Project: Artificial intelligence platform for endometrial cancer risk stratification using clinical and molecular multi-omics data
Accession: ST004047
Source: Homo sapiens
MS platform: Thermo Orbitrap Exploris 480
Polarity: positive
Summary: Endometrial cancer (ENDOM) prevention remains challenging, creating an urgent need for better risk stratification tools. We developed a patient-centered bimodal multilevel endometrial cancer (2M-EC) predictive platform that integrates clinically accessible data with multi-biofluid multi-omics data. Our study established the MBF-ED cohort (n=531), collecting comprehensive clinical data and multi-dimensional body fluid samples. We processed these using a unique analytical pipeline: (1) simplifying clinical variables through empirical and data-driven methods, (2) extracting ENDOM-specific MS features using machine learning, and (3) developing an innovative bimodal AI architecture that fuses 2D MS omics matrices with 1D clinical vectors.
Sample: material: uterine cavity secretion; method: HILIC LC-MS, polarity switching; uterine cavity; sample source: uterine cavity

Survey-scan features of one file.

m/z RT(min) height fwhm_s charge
828.515 1.01 7.7e6 9 1
573.408 1.02 2.4e8 8 2
564.895 1.02 3.1e7 8 -
575.886 1.02 1.2e7 8 2
282.279 1.02 1.2e7 3 -
584.375 1.02 6.9e6 7 2
239.149 1.03 2.0e7 17 -
1128.782 1.03 1.2e7 7 1
727.499 1.04 2.0e7 5 2
261.131 1.04 6.2e6 7 -
609.437 1.05 5.0e7 9 2
574.912 1.05 1.7e7 9 -
595.421 1.06 1.6e8 12 2
583.873 1.06 1.2e7 7 -
246.243 1.08 2.6e7 11 1
597.898 1.08 8.3e6 11 1
586.908 1.09 1.5e7 11 -
605.886 1.09 8.3e6 11 2
304.300 1.10 1.1e8 7 1
111.055 1.11 3.3e7 7 -
283.175 1.11 2.0e7 19 -
631.450 1.13 3.2e7 11 2
749.512 1.15 1.2e7 7 2
617.434 1.16 1.1e8 15 2
108.056 1.17 1.9e7 30 -
327.201 1.17 1.5e7 21 1
608.921 1.17 8.7e6 13 -
627.899 1.17 7.4e6 13 2
653.965 1.19 1.4e7 15 2
218.211 1.19 1.2e7 13 1
153.066 1.21 8.2e6 14 1
653.463 1.22 2.0e7 14 1
344.228 1.24 1.1e7 23 1
639.447 1.27 7.5e7 15 2
675.476 1.27 1.5e7 13 2
771.526 1.27 7.7e6 7 2
74.096 1.31 1.9e7 33 -
388.254 1.31 1.7e7 25 1
371.227 1.31 1.0e7 25 1
81.045 1.31 6.5e6 27 -
661.460 1.37 4.5e7 13 2
298.097 1.38 1.9e7 14 1
326.378 1.41 1.1e7 4 1
697.489 1.41 1.0e7 14 2
432.280 1.42 1.5e7 31 1
111.055 1.43 7.7e7 53 1
282.279 1.43 8.2e6 16 1
790.574 1.43 7.3e6 11 1
818.605 1.44 7.8e6 13 1
453.209 1.46 6.9e6 9 1
766.574 1.50 2.4e7 13 1
834.600 1.53 2.8e7 14 1
684.477 1.53 7.2e6 22 1
810.599 1.57 6.3e7 17 1
794.605 1.57 2.7e7 13 1
683.473 1.57 2.1e7 24 2
832.585 1.57 1.8e7 14 1
792.590 1.57 1.0e7 26 1
830.568 1.57 1.0e7 18 1
836.613 1.57 9.2e6 18 1
476.306 1.62 1.4e7 35 1
808.583 1.63 7.0e7 18 1
304.300 1.66 1.0e8 5 1
828.551 1.69 8.4e6 15 1
806.569 1.71 1.3e8 13 1
768.590 1.71 2.0e7 15 1
705.487 1.71 1.8e7 19 2
812.610 1.71 1.1e7 26 -
74.096 1.72 2.3e7 6 1
520.333 1.72 1.4e7 16 1
844.525 1.72 6.2e6 13 1
102.128 1.73 7.7e6 79 -
81.045 1.73 6.1e6 31 1
86.953 1.74 6.7e6 7 -
804.552 1.77 1.4e7 18 -
820.525 1.77 8.3e6 19 1
782.569 1.78 1.9e8 16 1
74.096 1.81 1.8e7 4 -
805.555 1.81 7.3e6 17 -
727.500 1.88 1.2e7 22 2
326.378 1.88 7.8e6 13 1
84.081 1.93 1.2e7 19 -
564.359 1.95 1.1e7 19 -
230.248 1.96 1.4e7 16 1
784.584 1.97 1.0e8 16 1
786.599 1.97 5.5e7 15 1
74.096 2.04 1.9e7 3 -
74.097 2.07 2.1e7 11 -
171.149 2.08 2.0e7 10 -
749.512 2.11 7.6e6 20 2
304.300 2.14 8.1e7 13 1
608.385 2.14 8.4e6 18 1
759.572 2.16 1.1e8 13 1
756.553 2.17 1.5e7 15 1
758.569 2.20 2.3e8 13 -
780.551 2.20 2.4e7 14 1
796.525 2.20 1.3e7 12 1
184.073 2.20 8.9e6 47 -
84.286 2.20 8.6e6 11 -
102.128 2.21 7.2e6 9 -
771.526 2.26 6.6e6 17 -
732.552 2.27 2.5e7 12 -
733.556 2.30 1.1e7 12 1
333.144 2.30 1.0e7 38 1
730.538 2.30 7.1e6 11 1
652.411 2.35 6.1e6 20 1
84.081 2.38 1.5e7 9 -
793.539 2.43 6.0e6 12 2
84.081 2.44 1.8e7 4 -
230.248 2.53 1.2e7 5 1
790.575 2.57 9.9e6 10 1
818.605 2.58 1.0e7 11 1
320.295 2.61 6.6e6 6 1
766.574 2.62 3.1e7 10 1
832.584 2.62 2.5e7 9 1
102.128 2.62 1.2e7 60 -
834.600 2.63 4.5e7 9 1
792.590 2.63 1.8e7 13 1
830.568 2.63 1.2e7 9 1
86.953 2.63 8.8e6 4 -
806.568 2.67 2.4e8 7 1
808.583 2.67 1.6e8 8 1
810.599 2.67 1.6e8 8 1
794.605 2.67 4.8e7 9 1
768.589 2.67 4.3e7 8 1
836.613 2.67 1.9e7 9 1
89.619 2.67 9.5e6 7 -
782.568 2.69 4.0e8 8 1
150.112 2.69 1.5e7 14 1
86.953 2.69 1.5e7 3 -
804.551 2.69 1.4e7 9 1
87.064 2.69 7.7e6 9 -
113.035 2.70 2.0e7 3 -
781.556 2.70 1.4e7 11 -
84.081 2.73 1.6e7 5 -
230.248 2.74 2.8e7 6 1
780.552 2.74 2.7e7 11 -
84.286 2.74 1.5e7 3 -
784.583 2.75 2.2e8 9 1
786.599 2.75 1.3e8 8 1
184.073 2.75 2.7e7 12 -
87.177 2.75 7.8e6 3 -
400.342 2.75 7.3e6 15 -
744.590 2.75 6.1e6 9 1
758.568 2.76 4.1e8 7 1
113.035 2.76 3.4e7 8 1
756.553 2.76 2.8e7 7 1
84.397 2.76 7.5e6 7 -
130.159 2.79 1.5e7 5 1
732.552 2.80 3.5e7 7 1
730.537 2.80 1.0e7 7 1
210.134 2.80 7.6e6 9 1
84.081 2.81 1.6e7 3 -
84.081 2.84 1.4e7 6 -
136.062 2.88 9.4e6 3 -
137.046 2.90 2.5e8 9 1
114.066 2.90 8.8e7 2 -
115.063 2.94 6.2e6 3 -
136.062 2.95 2.7e8 4 -
600.467 2.97 1.1e7 5 -
86.071 2.97 7.1e6 9 -
114.066 2.98 8.1e8 6 1
227.125 2.98 9.0e6 5 1
268.104 3.00 1.7e9 9 1
136.062 3.00 3.2e8 5 1
115.069 3.00 4.0e7 8 1
614.447 3.00 7.9e6 5 1
347.160 3.00 6.0e6 9 1
114.066 3.03 5.7e8 5 -
658.473 3.07 6.2e6 6 1
84.081 3.08 1.5e7 12 -
333.144 3.12 9.5e6 7 -
331.205 3.13 1.4e7 5 1
111.055 3.14 1.5e7 9 -
426.358 3.15 1.1e7 5 1
702.499 3.15 5.9e6 6 1
339.047 3.16 6.2e7 5 1
215.048 3.16 4.3e7 5 1
445.084 3.16 2.2e7 4 1
367.041 3.16 1.9e7 5 1
171.059 3.16 1.3e7 5 1
197.038 3.16 7.9e6 5 1
473.116 3.17 1.3e7 3 1
450.040 3.17 1.1e7 5 1
197.981 3.17 9.8e6 3 -
541.117 3.17 9.7e6 3 1
268.095 3.17 9.5e6 8 -
466.014 3.17 7.0e6 4 1
776.572 3.17 6.8e6 10 -
121.040 3.17 5.9e6 4 -
111.055 3.18 2.1e7 11 1
424.342 3.18 1.5e7 3 1
400.342 3.22 3.4e7 3 1
746.526 3.22 1.1e7 5 1
398.326 3.23 6.6e6 4 1
112.051 3.23 6.0e6 8 -
240.232 3.24 7.4e6 5 1
426.358 3.29 5.5e7 5 1
428.374 3.29 3.0e7 5 1
166.072 3.29 1.0e7 9 1
